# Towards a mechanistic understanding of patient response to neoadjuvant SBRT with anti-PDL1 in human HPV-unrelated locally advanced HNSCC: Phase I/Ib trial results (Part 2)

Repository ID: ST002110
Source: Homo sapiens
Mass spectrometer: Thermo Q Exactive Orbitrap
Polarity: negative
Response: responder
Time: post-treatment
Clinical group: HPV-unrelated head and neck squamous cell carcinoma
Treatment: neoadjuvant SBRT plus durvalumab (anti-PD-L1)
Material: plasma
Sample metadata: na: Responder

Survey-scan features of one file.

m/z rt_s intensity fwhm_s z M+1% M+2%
109.014 66 6.4e3 6 - - -
184.072 66 6.3e3 7 - - -
292.945 66 5.9e3 3 - - -
368.985 66 5.6e3 3 - - -
209.067 67 5.2e3 3 - - -
120.953 67 4.9e3 5 - - -
98.034 67 4.1e4 53 - - -
65.997 67 3.6e4 63 - - -
112.014 67 1.7e4 47 - - -
159.040 67 6.9e3 43 - - -
140.001 67 5.5e3 13 - - -
164.057 67 5.3e3 4 - - -
116.042 67 4.7e3 7 - - -
171.076 67 4.5e3 3 - - -
125.034 68 9.0e4 53 1 5 -
84.008 68 8.9e4 53 - - -
164.045 68 2.7e4 59 - - -
96.019 68 1.9e4 52 - - -
84.019 68 1.7e4 52 - - -
131.035 68 1.5e4 5 - - -
123.030 68 8.8e3 50 - - -
325.818 68 7.2e3 10 - - -
134.071 68 6.7e3 13 - - -
140.070 68 5.1e3 15 - - -
155.045 68 2.7e4 54 - - -
142.061 68 6.9e3 9 - - -
118.927 68 5.8e3 8 - - -
185.056 68 5.4e3 8 - - -
142.040 68 5.3e3 11 - - -
172.141 68 4.8e3 4 - - -
195.052 69 7.0e3 4 - - -
145.014 69 6.5e3 16 - - -
165.041 69 2.9e4 21 - - -
170.056 69 1.2e4 50 - - -
134.046 69 5.9e3 6 - - -
117.044 69 4.9e3 5 - - -
143.045 70 2.1e4 54 - - -
166.061 70 2.1e4 54 - - -
266.834 70 7.3e3 45 - - -
226.965 70 6.5e3 8 - - -
